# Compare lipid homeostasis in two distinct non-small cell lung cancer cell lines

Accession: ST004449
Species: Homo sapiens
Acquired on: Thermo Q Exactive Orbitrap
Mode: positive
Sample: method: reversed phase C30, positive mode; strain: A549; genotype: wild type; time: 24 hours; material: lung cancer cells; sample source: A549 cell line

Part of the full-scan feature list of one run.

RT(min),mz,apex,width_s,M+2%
1.03,262.2282,1.2e6,3,-
1.03,513.8435,7.3e5,2,-
1.03,293.2704,7.2e5,3,-
1.03,279.2547,7.0e5,3,-
1.03,247.2173,6.9e5,3,-
1.03,221.2016,6.1e5,3,-
1.03,379.0141,5.1e5,2,-
1.03,264.2438,5.0e5,3,-
1.03,219.1860,5.0e5,3,-
1.03,249.2329,4.3e5,3,-
1.03,210.1969,4.1e5,3,-
1.03,281.2702,3.5e5,3,-
1.03,235.1809,3.2e5,3,-
1.03,265.2391,2.7e5,3,-
1.03,238.2282,2.4e5,3,-
1.03,237.1965,2.4e5,3,-
1.03,236.2125,2.3e5,3,-
1.03,286.2282,2.2e5,3,-
1.03,208.1813,2.0e5,2,-
1.03,448.2912,9.8e5,2,-
1.03,464.3743,9.0e5,2,-
1.03,225.2077,5.4e5,3,-
1.03,471.7965,4.3e5,2,-
1.03,282.2796,4.2e5,3,-
1.03,298.2744,3.2e5,4,-
1.03,466.8182,3.0e5,2,-
1.03,467.8025,3.0e5,2,-
1.03,708.5127,3.0e5,2,-
1.03,509.8490,2.8e5,2,-
1.03,490.8179,2.7e5,2,-
1.03,253.1915,2.4e5,3,-
1.03,266.2594,2.3e5,3,-
1.03,453.7857,2.1e5,2,-
1.03,260.0908,2.1e5,14,-
1.03,467.8370,2.0e5,2,-
1.05,371.0546,4.7e5,4,-
1.05,389.0651,3.6e5,4,-
1.05,209.2016,2.0e5,3,-
1.23,490.8183,1.9e5,3,7
1.33,239.2484,3.0e5,2,-
1.63,580.3237,2.3e5,10,-
1.65,416.2099,7.4e5,9,-
1.65,231.1375,6.2e5,9,-
1.66,208.0616,2.7e5,9,-
1.66,601.2825,2.4e5,7,-
1.69,393.1337,5.0e5,9,-
1.69,578.2066,2.4e5,9,-
1.71,370.0578,5.1e5,8,-
1.71,432.2808,5.0e5,14,-
1.71,476.3071,3.7e5,11,-
1.71,327.2015,2.7e5,10,-
1.71,325.0000,1.9e5,6,-
1.74,346.9818,1.1e6,8,8
1.75,632.4386,1.1e6,4,-
1.75,734.5081,1.0e6,3,-
1.75,685.4795,8.5e5,5,-
1.75,603.4173,8.2e5,5,-
1.75,705.4870,7.9e5,5,-
1.75,590.4118,7.9e5,6,-
1.75,581.4051,7.8e5,4,-
1.75,665.7990,7.7e5,6,-
1.75,683.4731,7.4e5,4,-
1.75,342.2486,7.3e5,12,-
1.75,344.2281,7.3e5,14,-
1.75,283.1752,7.2e5,15,-
1.75,712.4950,6.9e5,5,-
1.75,552.3841,6.9e5,4,-
1.75,312.2380,6.8e5,12,-
1.75,758.1960,6.4e5,5,-
1.75,388.2543,6.3e5,14,-
1.75,610.9286,6.0e5,5,-
1.75,530.3720,5.9e5,6,-
1.75,680.8075,5.9e5,6,-
1.75,267.1805,5.8e5,10,-
1.75,724.5070,5.8e5,5,-
1.75,738.5152,5.8e5,5,-
1.75,300.2018,5.6e5,12,-
1.75,588.9155,5.6e5,6,-
1.75,736.5056,5.5e5,6,-
1.75,372.2593,5.4e5,15,-
1.75,559.8942,5.4e5,5,-
1.75,654.4527,5.4e5,4,-
1.75,625.4315,5.2e5,6,-
1.75,768.2003,5.0e5,3,-
1.75,753.1913,5.0e5,5,-
1.75,727.4997,4.8e5,3,-
1.75,596.4099,4.7e5,3,-
1.75,501.3501,4.7e5,6,-
1.75,778.5436,4.7e5,3,-
1.75,814.5684,4.6e5,7,-
1.75,647.4438,4.6e5,6,-
1.75,843.5872,4.6e5,7,-
1.75,523.3628,4.6e5,3,-
1.75,479.3368,4.5e5,5,-
1.75,508.9785,4.4e5,8,-
1.75,474.3277,4.2e5,11,-
1.75,698.4793,4.2e5,3,-
1.75,416.2857,4.2e5,14,-
1.75,348.3259,4.1e5,9,-
1.75,757.0228,4.0e5,4,-
